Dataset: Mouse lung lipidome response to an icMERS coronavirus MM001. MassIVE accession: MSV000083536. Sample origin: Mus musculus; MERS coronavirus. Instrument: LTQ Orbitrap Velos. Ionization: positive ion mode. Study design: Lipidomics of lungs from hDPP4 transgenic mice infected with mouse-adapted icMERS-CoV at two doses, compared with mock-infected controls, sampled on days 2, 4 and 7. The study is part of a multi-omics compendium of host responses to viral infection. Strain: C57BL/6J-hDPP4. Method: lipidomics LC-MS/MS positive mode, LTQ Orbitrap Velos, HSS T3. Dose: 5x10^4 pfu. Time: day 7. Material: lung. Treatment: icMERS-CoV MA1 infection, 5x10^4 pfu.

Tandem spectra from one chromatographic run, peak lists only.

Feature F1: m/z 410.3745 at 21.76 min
336.243 <0.078>; 347.397 <0.084>; 350.372 <0.151>; 351.293 <0.171>; 365.428 <0.125>; 369.196 <0.309>; 374.225 <0.079>; 375.390 <0.096>; 392.317 <0.490>; 393.359 <1.000>

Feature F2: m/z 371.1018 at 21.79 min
111.044 <0.047>; 128.953 <0.049>; 129.056 <0.044>; 133.086 <0.152>; 266.999 <0.115>; 268.263 <0.046>; 285.009 <1.000>; 299.062 <0.045>; 353.323 <0.045>; 355.070 <0.541>

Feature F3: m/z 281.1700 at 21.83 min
149.131 <0.060>; 150.167 <0.113>; 151.176 <0.125>; 179.199 <0.063>; 183.107 <0.050>; 205.209 <0.245>; 207.184 <1.000>; 208.006 <0.046>; 223.245 <0.046>; 264.295 <0.272>

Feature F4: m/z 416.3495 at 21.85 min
193.167 <0.083>; 217.216 <0.111>; 248.303 <0.156>; 261.197 <0.059>; 268.264 <0.054>; 328.179 <0.124>; 329.198 <0.109>; 381.435 <0.152>; 398.272 <0.452>; 399.452 <1.000>

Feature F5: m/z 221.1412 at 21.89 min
118.119 <0.431>; 160.974 <0.084>; 163.144 <0.130>; 165.177 <0.533>; 176.191 <0.054>; 179.113 <0.140>; 180.134 <0.141>; 201.203 <0.052>; 203.219 <1.000>; 204.112 <0.079>

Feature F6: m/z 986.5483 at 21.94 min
535.367 <0.052>; 665.497 <0.037>; 685.513 <0.030>; 741.497 <0.058>; 759.510 <0.113>; 819.555 <0.121>; 857.606 <0.044>; 927.599 <0.061>; 951.663 <0.154>; 969.600 <1.000>

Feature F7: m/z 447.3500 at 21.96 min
99.097 <0.149>; 141.095 <0.731>; 289.135 <1.000>; 307.189 <0.343>; 359.206 <0.055>; 387.238 <0.070>; 389.274 <0.187>; 419.271 <0.059>; 429.439 <0.427>; 431.293 <0.198>

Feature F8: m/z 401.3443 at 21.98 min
201.257 <0.088>; 255.220 <0.067>; 271.303 <0.103>; 312.383 <0.122>; 329.319 <0.145>; 341.133 <0.141>; 342.391 <0.084>; 383.408 <1.000>; 384.437 <0.264>; 385.296 <0.084>

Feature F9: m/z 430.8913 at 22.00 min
209.067 <0.093>; 311.280 <0.224>; 312.388 <0.088>; 318.950 <0.557>; 320.970 <1.000>; 343.056 <0.252>; 371.224 <0.158>; 373.256 <0.091>; 413.375 <0.458>; 422.896 <0.117>

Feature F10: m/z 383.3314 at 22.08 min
163.151 <0.139>; 253.268 <0.075>; 267.295 <0.080>; 271.325 <0.081>; 295.258 <0.064>; 325.399 <0.073>; 327.243 <0.099>; 341.380 <0.080>; 365.358 <1.000>; 366.444 <0.236>

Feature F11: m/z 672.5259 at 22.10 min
97.102 <0.075>; 117.091 <0.117>; 131.069 <0.035>; 133.086 <1.000>; 177.112 <0.173>; 184.073 <0.334>; 497.776 <0.030>

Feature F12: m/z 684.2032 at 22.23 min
149.045 <0.608>; 221.084 <0.472>; 225.042 <0.481>; 239.095 <0.226>; 285.009 <0.436>; 299.062 <0.241>; 341.018 <0.684>; 355.070 <0.234>; 359.028 <1.000>; 569.401 <0.326>

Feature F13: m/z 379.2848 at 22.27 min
259.221 <1.000>; 259.840 <0.042>; 287.242 <0.177>; 305.213 <0.094>; 344.321 <0.045>; 361.312 <0.179>; 362.219 <0.058>; 379.286 <0.113>

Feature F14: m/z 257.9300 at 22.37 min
90.119 <0.094>; 159.147 <0.043>; 198.209 <0.084>; 213.130 <0.094>; 214.198 <0.049>; 222.187 <0.083>; 223.149 <0.064>; 239.260 <0.094>; 240.188 <0.331>; 241.123 <1.000>

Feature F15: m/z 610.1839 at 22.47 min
149.045 <0.158>; 221.084 <0.286>; 239.095 <0.143>; 281.051 <0.135>; 285.010 <0.277>; 299.062 <0.187>; 355.070 <1.000>; 400.984 <0.116>; 415.036 <0.094>; 418.995 <0.070>

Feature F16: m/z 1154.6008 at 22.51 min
342.855 <0.244>; 443.342 <0.260>; 691.288 <0.388>; 703.500 <0.599>; 741.703 <0.385>; 801.467 <0.347>; 1070.455 <0.238>; 1094.704 <0.399>; 1137.084 <0.972>; 1137.870 <1.000>

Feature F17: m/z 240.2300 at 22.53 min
138.064 <0.093>; 142.107 <0.073>; 164.192 <0.144>; 180.232 <0.740>; 181.185 <0.266>; 195.182 <0.208>; 199.193 <0.111>; 207.878 <0.090>; 222.232 <1.000>; 223.246 <0.415>

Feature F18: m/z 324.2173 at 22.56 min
264.098 <0.062>; 279.134 <1.000>; 280.184 <0.032>; 306.261 <0.191>; 307.217 <0.086>

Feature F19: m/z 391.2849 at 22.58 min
113.142 <0.446>; 149.041 <0.946>; 167.133 <0.254>; 251.161 <0.094>; 261.123 <0.221>; 279.251 <1.000>; 373.389 <0.180>

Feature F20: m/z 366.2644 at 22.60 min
249.057 <0.104>; 305.706 <0.200>; 308.192 <0.150>; 309.122 <0.438>; 310.372 <0.122>; 321.262 <0.430>; 323.269 <0.112>; 340.089 <0.189>; 348.354 <1.000>; 357.350 <0.121>

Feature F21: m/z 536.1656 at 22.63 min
149.045 <0.741>; 167.055 <0.146>; 221.084 <0.105>; 223.063 <0.094>; 281.051 <0.741>; 299.062 <1.000>; 344.977 <0.325>; 359.028 <0.156>; 415.037 <0.176>; 417.857 <0.366>

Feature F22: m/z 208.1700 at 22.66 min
149.157 <0.231>; 150.159 <0.171>; 152.169 <0.088>; 162.212 <0.265>; 165.180 <0.084>; 166.181 <1.000>; 167.052 <0.594>; 190.210 <0.477>; 191.225 <0.483>; 192.031 <0.240>

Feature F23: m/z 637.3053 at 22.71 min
337.023 <0.063>; 393.087 <0.147>; 469.117 <0.045>; 525.179 <0.384>; 581.242 <1.000>; 637.306 <0.121>

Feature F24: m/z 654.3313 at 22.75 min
569.338 <0.035>; 594.686 <0.032>; 596.606 <0.078>; 612.194 <0.032>; 636.548 <0.147>; 637.434 <1.000>

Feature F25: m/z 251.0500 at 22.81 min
123.150 <0.122>; 175.136 <0.239>; 187.144 <0.057>; 191.172 <0.148>; 193.232 <0.149>; 215.255 <0.152>; 223.258 <0.060>; 233.222 <1.000>; 234.239 <0.123>; 242.750 <0.056>

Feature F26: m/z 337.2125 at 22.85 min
225.081 <0.090>; 239.190 <0.105>; 263.291 <0.071>; 277.198 <0.217>; 279.271 <0.084>; 281.245 <0.296>; 291.297 <0.114>; 295.230 <0.126>; 319.302 <1.000>; 320.393 <0.269>

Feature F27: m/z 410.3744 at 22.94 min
325.327 <0.078>; 347.371 <0.061>; 350.303 <0.155>; 351.266 <0.185>; 352.390 <0.125>; 365.297 <0.051>; 369.270 <0.209>; 375.372 <0.144>; 392.344 <0.646>; 393.336 <1.000>

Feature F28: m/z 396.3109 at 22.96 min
333.400 <0.180>; 336.247 <0.234>; 337.332 <0.188>; 338.413 <0.131>; 339.253 <0.119>; 351.336 <0.290>; 360.359 <0.189>; 361.384 <0.147>; 379.389 <0.853>; 396.311 <1.000>

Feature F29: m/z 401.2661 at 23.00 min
201.146 <0.089>; 257.278 <0.068>; 301.316 <0.057>; 312.369 <0.109>; 341.099 <0.122>; 342.406 <0.054>; 355.418 <0.076>; 383.350 <1.000>; 384.340 <0.142>; 393.444 <0.050>

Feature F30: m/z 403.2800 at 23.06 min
283.242 <0.235>; 284.295 <0.101>; 329.200 <0.167>; 340.409 <0.119>; 343.259 <0.519>; 345.274 <0.090>; 359.150 <0.119>; 368.353 <0.086>; 385.287 <1.000>; 386.247 <0.316>

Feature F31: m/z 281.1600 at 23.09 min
123.126 <0.047>; 149.121 <0.121>; 150.067 <0.069>; 151.114 <0.105>; 205.160 <0.225>; 206.138 <0.592>; 207.150 <1.000>; 222.230 <0.035>; 263.271 <0.663>; 264.291 <0.131>

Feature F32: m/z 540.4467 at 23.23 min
217.072 <0.042>; 281.979 <0.056>; 285.202 <0.055>; 506.196 <0.087>; 507.288 <0.334>; 522.229 <0.112>; 523.246 <1.000>; 524.427 <0.180>

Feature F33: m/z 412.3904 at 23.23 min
328.077 <0.033>; 376.319 <1.000>

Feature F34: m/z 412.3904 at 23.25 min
301.173 <0.085>; 313.347 <0.072>; 352.323 <0.116>; 353.136 <0.114>; 354.318 <0.256>; 376.393 <1.000>; 377.371 <0.193>; 394.364 <0.617>; 395.319 <0.479>; 396.261 <0.059>

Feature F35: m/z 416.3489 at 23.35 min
119.085 <0.097>; 133.085 <0.114>; 283.262 <0.189>; 297.279 <1.000>; 319.194 <0.398>; 327.967 <0.098>; 344.975 <0.175>; 345.976 <0.371>; 346.973 <0.237>; 398.242 <0.192>

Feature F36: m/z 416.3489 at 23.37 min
297.336 <0.315>; 319.357 <0.177>; 329.180 <0.164>; 339.254 <0.098>; 353.432 <0.089>; 357.297 <0.167>; 371.389 <0.392>; 381.324 <0.150>; 398.440 <0.524>; 399.294 <1.000>

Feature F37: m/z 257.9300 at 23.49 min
90.064 <0.195>; 163.093 <0.064>; 197.196 <0.095>; 198.185 <0.237>; 199.181 <0.107>; 212.201 <0.072>; 213.136 <0.072>; 223.227 <0.094>; 240.096 <0.741>; 241.201 <1.000>

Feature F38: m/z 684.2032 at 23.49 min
149.045 <0.332>; 221.084 <0.329>; 225.042 <0.280>; 239.095 <0.180>; 285.009 <0.194>; 341.018 <0.580>; 355.070 <0.645>; 359.028 <1.000>; 429.088 <0.345>; 569.401 <0.302>

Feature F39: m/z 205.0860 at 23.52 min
130.041 <0.861>; 141.042 <0.794>; 173.044 <0.722>; 205.084 <1.000>

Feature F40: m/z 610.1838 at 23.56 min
149.045 <0.192>; 221.084 <0.304>; 239.095 <0.143>; 281.051 <0.153>; 285.010 <0.358>; 299.062 <0.211>; 355.070 <1.000>; 400.984 <0.134>; 415.037 <0.097>; 418.995 <0.074>

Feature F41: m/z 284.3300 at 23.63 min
184.219 <0.196>; 223.035 <0.223>; 224.121 <0.286>; 225.144 <0.239>; 226.086 <0.161>; 227.220 <0.183>; 239.253 <0.628>; 248.279 <0.193>; 266.212 <1.000>; 267.197 <0.617>

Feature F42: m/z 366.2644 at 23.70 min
178.130 <0.076>; 250.226 <0.072>; 305.370 <0.126>; 306.160 <0.253>; 307.291 <0.160>; 309.038 <0.235>; 324.165 <0.099>; 331.295 <0.234>; 348.263 <0.658>; 349.331 <1.000>

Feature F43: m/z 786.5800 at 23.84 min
90.063 <0.031>; 133.086 <0.117>; 134.089 <0.037>; 184.073 <0.124>; 309.279 <0.946>; 310.282 <1.000>; 311.285 <0.523>

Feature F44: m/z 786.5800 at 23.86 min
309.344 <0.156>; 310.355 <0.188>; 311.387 <0.077>; 768.771 <0.094>; 769.706 <1.000>

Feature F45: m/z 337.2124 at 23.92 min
109.093 <0.040>; 225.202 <0.059>; 252.297 <0.037>; 267.308 <0.041>; 277.260 <0.078>; 291.320 <0.048>; 295.308 <0.059>; 302.349 <0.353>; 319.320 <0.531>; 320.376 <1.000>

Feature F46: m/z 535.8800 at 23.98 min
133.086 <0.556>; 149.045 <0.644>; 177.112 <0.131>; 221.084 <0.134>; 281.051 <0.694>; 299.062 <1.000>; 344.976 <0.299>; 359.029 <0.158>; 415.036 <0.407>; 417.856 <0.146>

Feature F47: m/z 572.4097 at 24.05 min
107.049 <0.626>; 121.065 <1.000>; 135.080 <0.127>; 137.132 <0.082>; 161.096 <0.053>; 175.111 <0.093>; 231.174 <0.228>; 309.040 <0.063>; 555.121 <0.184>; 556.118 <0.100>

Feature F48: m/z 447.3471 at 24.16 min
99.100 <0.189>; 141.131 <0.738>; 149.115 <0.073>; 289.197 <1.000>; 307.218 <0.339>; 387.228 <0.066>; 411.365 <0.079>; 429.445 <0.339>; 430.288 <0.203>; 431.213 <0.219>

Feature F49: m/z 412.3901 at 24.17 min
93.928 <0.356>; 130.088 <0.377>; 137.995 <0.345>; 188.079 <0.334>; 189.805 <0.323>; 301.141 <0.870>; 316.139 <0.362>; 334.005 <0.351>; 352.320 <1.000>; 384.266 <0.495>

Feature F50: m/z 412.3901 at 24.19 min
301.228 <0.192>; 313.315 <0.188>; 352.356 <0.655>; 353.332 <0.232>; 354.340 <0.214>; 367.419 <0.187>; 369.038 <0.203>; 377.433 <0.182>; 394.348 <1.000>; 395.285 <0.639>

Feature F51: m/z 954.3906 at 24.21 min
149.023 <1.000>; 199.075 <0.473>; 217.085 <0.324>; 235.096 <0.938>; 383.112 <0.697>; 401.123 <0.789>; 469.185 <0.482>; 617.201 <0.216>; 851.290 <0.230>; 937.362 <0.398>

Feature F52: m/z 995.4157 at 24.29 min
577.556 <0.300>; 581.346 <0.285>; 770.296 <0.466>; 904.169 <0.404>; 910.929 <0.419>; 937.975 <0.307>; 953.723 <0.271>; 974.288 <0.266>; 977.883 <1.000>; 986.810 <0.271>

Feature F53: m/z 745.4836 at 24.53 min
604.678 <0.339>; 647.648 <0.587>; 660.937 <0.426>; 685.355 <0.365>; 687.566 <0.495>; 701.451 <0.334>; 710.633 <0.353>; 727.446 <1.000>; 728.343 <0.700>; 736.633 <0.620>

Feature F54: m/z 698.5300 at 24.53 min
133.086 <0.161>; 134.089 <0.041>; 309.279 <0.853>; 310.282 <1.000>; 311.285 <0.645>

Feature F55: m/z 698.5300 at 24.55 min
309.315 <0.140>; 310.285 <0.140>; 311.305 <0.102>; 680.804 <0.086>; 681.621 <1.000>; 682.366 <0.052>

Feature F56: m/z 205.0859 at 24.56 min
100.057 <0.665>; 138.008 <1.000>; 140.130 <0.808>; 147.912 <0.841>; 168.959 <0.812>

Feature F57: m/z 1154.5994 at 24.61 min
689.484 <0.420>; 761.721 <0.500>; 789.813 <1.000>; 937.593 <0.802>; 1094.816 <0.724>; 1105.857 <0.914>; 1110.698 <0.627>; 1118.248 <0.628>; 1135.998 <0.436>; 1137.016 <0.998>

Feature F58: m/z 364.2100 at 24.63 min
252.127 <0.108>; 253.117 <0.808>; 265.145 <1.000>; 266.172 <0.089>; 335.311 <0.030>; 347.271 <0.078>; 350.264 <0.107>

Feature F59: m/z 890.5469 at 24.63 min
101.060 <0.387>; 111.044 <0.114>; 115.075 <0.140>; 169.086 <0.094>; 187.096 <0.182>; 241.143 <0.171>; 241.216 <1.000>; 287.149 <0.178>; 301.164 <0.196>; 427.305 <0.222>

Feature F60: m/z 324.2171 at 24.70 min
95.085 <0.624>; 123.080 <0.494>; 149.023 <0.826>; 168.138 <0.586>; 188.802 <0.417>; 199.952 <0.575>; 210.181 <0.485>; 217.036 <0.380>; 268.167 <0.844>; 306.169 <1.000>

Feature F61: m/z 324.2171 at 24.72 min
264.125 <0.080>; 267.208 <0.034>; 279.149 <1.000>; 282.300 <0.042>; 289.184 <0.032>; 306.250 <0.245>; 307.320 <0.150>

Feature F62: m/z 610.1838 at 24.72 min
149.045 <0.171>; 221.084 <0.287>; 239.095 <0.135>; 281.051 <0.148>; 285.010 <0.278>; 299.062 <0.198>; 355.070 <1.000>; 400.984 <0.112>; 415.037 <0.098>; 418.994 <0.064>

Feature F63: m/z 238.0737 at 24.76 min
124.143 <0.144>; 175.130 <0.136>; 178.154 <0.705>; 179.140 <0.230>; 193.945 <0.114>; 195.081 <0.133>; 196.095 <0.244>; 220.184 <1.000>; 221.169 <0.928>; 222.209 <0.132>

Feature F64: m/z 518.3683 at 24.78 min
255.242 <0.488>; 301.205 <0.620>; 419.499 <0.040>; 441.467 <0.121>; 459.335 <0.061>; 460.380 <0.044>; 483.501 <0.066>; 499.736 <0.045>; 500.554 <0.234>; 501.437 <1.000>

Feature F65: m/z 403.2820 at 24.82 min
255.251 <0.070>; 271.284 <0.069>; 283.333 <0.117>; 329.403 <0.278>; 343.246 <0.239>; 367.395 <0.204>; 368.242 <0.074>; 375.397 <0.074>; 385.354 <1.000>; 386.213 <0.323>

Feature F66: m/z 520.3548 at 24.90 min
461.149 <0.037>; 502.492 <0.187>; 503.399 <1.000>; 504.080 <0.059>

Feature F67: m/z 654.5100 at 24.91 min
133.086 <0.127>; 134.089 <0.042>; 309.279 <0.790>; 310.282 <1.000>; 311.285 <0.705>

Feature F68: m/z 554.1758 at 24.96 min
371.175 <0.061>; 469.192 <0.079>; 494.105 <0.194>; 495.436 <0.091>; 496.558 <0.078>; 518.337 <0.066>; 519.536 <0.083>; 535.802 <0.140>; 536.605 <0.265>; 537.577 <1.000>

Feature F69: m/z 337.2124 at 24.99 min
249.187 <0.139>; 263.252 <0.081>; 277.188 <0.638>; 279.164 <0.075>; 281.243 <0.073>; 291.286 <0.164>; 295.244 <0.124>; 301.258 <0.127>; 319.253 <1.000>; 320.326 <0.353>

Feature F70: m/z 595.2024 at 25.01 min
352.396 <0.453>; 531.262 <0.175>; 535.399 <0.904>; 537.550 <0.488>; 551.538 <0.219>; 563.668 <0.186>; 576.818 <0.244>; 577.451 <1.000>; 578.496 <0.662>; 586.542 <0.204>

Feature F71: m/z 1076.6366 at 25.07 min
241.304 <0.312>; 427.473 <0.340>; 441.340 <0.372>; 487.337 <0.272>; 613.459 <0.273>; 627.522 <0.555>; 673.515 <1.000>; 813.707 <0.702>; 859.664 <0.684>; 999.689 <0.521>

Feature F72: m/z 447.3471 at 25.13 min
99.088 <0.067>; 141.123 <0.365>; 149.051 <0.043>; 289.127 <0.455>; 307.211 <0.174>; 387.406 <0.040>; 389.353 <0.035>; 429.403 <0.147>; 431.230 <0.094>; 439.027 <1.000>

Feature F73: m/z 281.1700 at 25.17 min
149.116 <0.077>; 150.038 <0.097>; 151.027 <0.138>; 205.170 <0.234>; 206.170 <0.406>; 207.095 <1.000>; 221.214 <0.226>; 245.207 <0.105>; 263.251 <0.650>; 264.209 <0.077>

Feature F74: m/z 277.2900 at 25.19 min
132.169 <1.000>; 163.213 <0.039>; 203.121 <0.124>; 217.215 <0.034>; 221.252 <0.112>; 235.229 <0.056>; 249.247 <0.055>; 259.204 <0.286>; 260.169 <0.084>

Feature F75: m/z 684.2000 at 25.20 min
149.045 <0.183>; 221.084 <0.316>; 225.042 <0.193>; 239.094 <0.166>; 297.279 <1.000>; 299.061 <0.136>; 341.018 <0.437>; 355.069 <0.691>; 359.028 <0.696>; 429.088 <0.606>

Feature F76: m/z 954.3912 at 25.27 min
149.023 <0.656>; 199.075 <0.418>; 217.086 <0.230>; 235.096 <0.577>; 383.112 <0.142>; 401.123 <1.000>; 469.185 <0.192>; 617.201 <0.188>; 851.292 <0.180>; 937.365 <0.464>

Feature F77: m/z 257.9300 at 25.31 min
131.159 <0.908>; 197.026 <0.403>; 198.138 <1.000>; 201.236 <0.947>; 213.204 <0.801>; 215.970 <0.682>; 217.076 <0.514>; 223.236 <0.716>; 230.198 <0.861>; 242.081 <0.643>

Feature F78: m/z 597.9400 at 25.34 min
513.277 <0.113>; 537.737 <0.283>; 538.920 <0.073>; 539.630 <0.082>; 540.536 <0.063>; 542.352 <0.065>; 562.631 <0.071>; 579.582 <0.302>; 580.609 <0.390>; 581.633 <1.000>

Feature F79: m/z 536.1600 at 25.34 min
149.045 <0.467>; 221.084 <0.108>; 281.051 <0.710>; 299.061 <1.000>; 344.976 <0.115>; 359.028 <0.150>; 415.036 <0.597>; 417.856 <0.161>; 476.870 <0.377>; 503.107 <0.110>

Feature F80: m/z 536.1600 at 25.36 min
281.137 <0.210>; 503.211 <0.338>; 517.682 <0.031>; 518.604 <0.129>; 519.275 <1.000>

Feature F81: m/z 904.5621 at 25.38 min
101.060 <0.260>; 111.044 <0.120>; 115.075 <0.354>; 183.101 <0.170>; 187.096 <0.154>; 241.143 <0.169>; 241.216 <1.000>; 255.159 <0.119>; 301.164 <0.256>; 441.321 <0.124>

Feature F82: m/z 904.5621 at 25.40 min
241.183 <0.607>; 301.141 <0.368>; 427.386 <0.253>; 441.384 <0.792>; 501.307 <0.999>; 627.509 <0.893>; 629.490 <0.166>; 641.482 <0.674>; 687.492 <1.000>; 827.672 <0.870>

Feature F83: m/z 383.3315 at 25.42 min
157.105 <0.092>; 247.298 <0.376>; 295.299 <0.163>; 301.297 <0.170>; 323.264 <0.242>; 325.387 <0.098>; 327.214 <0.096>; 341.341 <0.081>; 365.381 <1.000>; 366.404 <0.238>

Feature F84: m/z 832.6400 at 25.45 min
313.355 <0.031>; 355.241 <0.112>; 503.092 <0.031>; 814.826 <0.103>; 815.783 <1.000>

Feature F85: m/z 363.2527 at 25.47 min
149.105 <0.253>; 195.168 <0.074>; 247.223 <1.000>; 265.160 <0.373>; 303.205 <0.095>; 307.211 <0.103>; 317.294 <0.077>; 322.244 <0.057>; 345.323 <0.414>; 346.320 <0.094>

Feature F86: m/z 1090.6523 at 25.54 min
101.060 <0.354>; 111.044 <0.185>; 115.075 <0.250>; 183.101 <0.163>; 187.096 <0.282>; 241.143 <0.283>; 241.216 <1.000>; 301.164 <0.247>; 427.305 <0.177>; 441.321 <0.100>

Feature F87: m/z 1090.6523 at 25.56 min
241.147 <0.397>; 441.413 <0.511>; 487.426 <0.319>; 501.265 <0.341>; 627.466 <0.755>; 687.434 <1.000>; 813.607 <0.518>; 827.589 <0.884>; 873.558 <0.932>; 1013.678 <0.771>

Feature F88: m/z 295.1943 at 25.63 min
193.205 <0.060>; 199.229 <0.055>; 211.216 <0.052>; 239.293 <0.032>; 253.273 <0.043>; 263.212 <0.206>; 267.145 <0.068>; 277.251 <1.000>; 278.280 <0.222>

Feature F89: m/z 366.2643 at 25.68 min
296.285 <0.100>; 306.220 <0.226>; 308.238 <0.124>; 309.182 <0.433>; 322.372 <0.179>; 331.337 <0.236>; 338.207 <0.087>; 340.129 <0.211>; 348.339 <0.443>; 349.334 <1.000>

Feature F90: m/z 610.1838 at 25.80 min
149.045 <0.170>; 221.084 <0.270>; 239.095 <0.124>; 281.051 <0.136>; 285.010 <0.271>; 299.062 <0.187>; 355.070 <1.000>; 400.984 <0.113>; 415.037 <0.106>; 418.995 <0.064>

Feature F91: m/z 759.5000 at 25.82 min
149.045 <0.353>; 184.073 <1.000>; 221.084 <0.305>; 281.051 <0.464>; 299.061 <0.589>; 300.062 <0.387>; 359.029 <0.286>; 360.028 <0.306>; 415.036 <0.329>; 416.037 <0.339>

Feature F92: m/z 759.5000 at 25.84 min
281.057 <0.973>; 282.032 <0.534>; 429.208 <0.516>; 430.138 <0.660>; 503.205 <0.792>; 504.252 <1.000>; 699.505 <0.255>; 701.334 <0.240>; 741.578 <0.605>; 742.604 <0.309>

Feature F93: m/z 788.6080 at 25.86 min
184.099 <0.042>; 357.317 <0.040>; 547.532 <0.033>; 603.578 <0.235>; 728.584 <0.030>; 770.578 <0.122>; 771.642 <1.000>; 772.415 <0.045>; 780.185 <0.051>

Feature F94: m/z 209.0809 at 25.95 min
149.033 <0.739>; 167.021 <0.621>; 168.054 <0.039>; 190.142 <0.056>; 191.093 <1.000>; 192.185 <0.066>

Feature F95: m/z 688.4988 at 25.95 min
133.086 <0.171>; 164.921 <0.110>; 184.073 <1.000>; 223.082 <0.069>; 301.212 <0.078>; 343.011 <0.092>; 357.069 <0.106>; 361.027 <0.122>; 362.032 <0.069>; 415.228 <0.074>

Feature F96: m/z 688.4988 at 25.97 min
397.341 <0.207>; 415.272 <0.195>; 431.139 <0.062>; 432.213 <0.054>; 433.164 <0.054>; 483.403 <0.112>; 503.363 <0.040>; 653.621 <0.233>; 670.480 <0.113>; 671.559 <1.000>

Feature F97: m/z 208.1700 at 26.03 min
99.121 <0.061>; 152.034 <0.056>; 165.092 <0.053>; 166.140 <0.254>; 166.997 <0.134>; 167.824 <0.053>; 173.180 <0.426>; 181.010 <0.065>; 190.210 <0.504>; 191.222 <1.000>

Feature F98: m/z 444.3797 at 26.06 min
322.295 <0.133>; 331.230 <0.180>; 363.830 <0.185>; 381.412 <0.197>; 384.703 <0.259>; 385.432 <0.212>; 393.903 <0.128>; 409.326 <0.285>; 426.227 <0.398>; 427.356 <1.000>

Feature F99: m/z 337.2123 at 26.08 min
195.198 <0.066>; 263.064 <0.039>; 275.178 <0.041>; 277.230 <0.368>; 279.337 <0.078>; 280.261 <0.042>; 291.352 <0.053>; 295.323 <0.105>; 319.363 <1.000>; 320.359 <0.307>

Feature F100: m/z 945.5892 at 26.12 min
860.270 <0.340>; 861.369 <0.480>; 885.669 <0.380>; 887.498 <0.346>; 901.310 <0.441>; 909.347 <0.322>; 927.757 <1.000>; 928.664 <0.367>; 929.447 <0.254>; 940.296 <0.250>

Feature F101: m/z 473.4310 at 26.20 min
110.941 <0.593>; 123.080 <0.524>; 246.042 <0.533>; 257.767 <0.559>; 260.246 <0.498>; 319.969 <0.505>; 365.663 <0.523>; 417.219 <1.000>; 428.774 <0.557>; 451.064 <0.519>

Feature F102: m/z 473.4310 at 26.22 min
244.169 <0.243>; 353.283 <0.218>; 389.161 <0.199>; 413.423 <0.330>; 417.356 <0.506>; 429.360 <0.195>; 455.391 <0.884>; 456.314 <1.000>; 457.378 <0.193>; 465.037 <0.256>

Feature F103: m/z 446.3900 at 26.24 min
383.471 <0.180>; 386.070 <0.169>; 387.302 <0.188>; 388.324 <0.153>; 401.375 <0.125>; 403.223 <0.090>; 411.425 <0.156>; 428.465 <0.433>; 429.328 <0.707>; 430.199 <1.000>

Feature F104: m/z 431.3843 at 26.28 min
154.146 <0.132>; 174.187 <0.057>; 209.174 <0.042>; 211.141 <0.063>; 245.239 <0.312>; 319.127 <0.075>; 321.029 <0.280>; 323.020 <0.203>; 414.389 <0.160>; 415.365 <1.000>

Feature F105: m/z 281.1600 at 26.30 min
149.066 <0.109>; 150.079 <0.079>; 151.069 <0.088>; 193.187 <0.051>; 205.138 <0.253>; 206.122 <0.407>; 207.120 <1.000>; 223.158 <0.034>; 235.218 <0.056>; 263.278 <0.486>

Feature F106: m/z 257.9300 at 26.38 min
90.055 <0.226>; 96.995 <0.035>; 113.060 <0.038>; 223.133 <0.073>; 235.072 <0.036>; 240.267 <0.050>; 257.933 <1.000>

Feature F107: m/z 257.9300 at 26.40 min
129.004 <0.049>; 139.115 <0.046>; 185.211 <0.119>; 194.232 <0.046>; 198.178 <0.116>; 212.918 <0.085>; 223.235 <0.089>; 229.763 <0.059>; 239.273 <0.108>; 241.267 <1.000>

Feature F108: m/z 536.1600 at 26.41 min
149.045 <0.724>; 167.055 <0.153>; 221.084 <0.131>; 223.064 <0.103>; 281.051 <0.848>; 299.062 <1.000>; 341.018 <0.107>; 344.976 <0.301>; 359.028 <0.159>; 415.037 <0.396>

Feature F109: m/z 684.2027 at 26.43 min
149.045 <0.314>; 221.084 <0.370>; 225.043 <0.288>; 239.094 <0.171>; 285.009 <0.209>; 299.062 <0.172>; 341.018 <0.590>; 355.070 <0.574>; 359.028 <1.000>; 429.088 <0.287>

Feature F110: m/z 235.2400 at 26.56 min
118.123 <1.000>; 132.138 <0.049>

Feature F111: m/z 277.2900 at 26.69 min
132.086 <0.321>; 146.161 <1.000>; 203.108 <0.069>; 221.269 <0.042>; 259.218 <0.102>; 260.152 <0.032>

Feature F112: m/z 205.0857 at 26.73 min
106.957 <0.623>; 162.930 <1.000>

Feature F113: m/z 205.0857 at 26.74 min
128.053 <0.036>; 145.106 <0.093>; 149.017 <1.000>; 164.043 <0.219>; 187.173 <0.112>

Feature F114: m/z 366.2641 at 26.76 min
95.086 <0.483>; 109.102 <0.656>; 123.117 <0.477>; 253.094 <0.449>; 254.100 <1.000>; 321.301 <0.505>; 324.850 <0.525>; 330.206 <0.537>; 348.216 <0.960>; 349.347 <0.531>

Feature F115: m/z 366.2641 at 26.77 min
306.336 <0.224>; 307.349 <0.151>; 309.098 <0.281>; 310.093 <0.129>; 320.239 <0.182>; 321.338 <0.193>; 324.401 <0.126>; 340.184 <0.162>; 348.290 <0.889>; 349.344 <1.000>

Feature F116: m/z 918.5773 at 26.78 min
101.060 <0.285>; 111.044 <0.147>; 115.075 <0.385>; 183.102 <0.250>; 187.096 <0.152>; 201.112 <0.211>; 241.144 <0.150>; 255.159 <0.210>; 255.232 <1.000>; 301.164 <0.262>

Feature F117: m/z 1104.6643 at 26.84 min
255.163 <0.549>; 301.202 <0.324>; 441.376 <0.543>; 487.422 <0.336>; 501.303 <0.506>; 641.558 <0.586>; 687.512 <0.806>; 841.647 <0.725>; 887.616 <1.000>; 1027.800 <0.601>

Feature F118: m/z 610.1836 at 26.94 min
149.045 <0.491>; 221.084 <0.546>; 239.094 <0.261>; 281.051 <0.326>; 285.010 <1.000>; 299.062 <0.422>; 344.976 <0.159>; 355.070 <0.845>; 400.984 <0.282>; 418.994 <0.156>
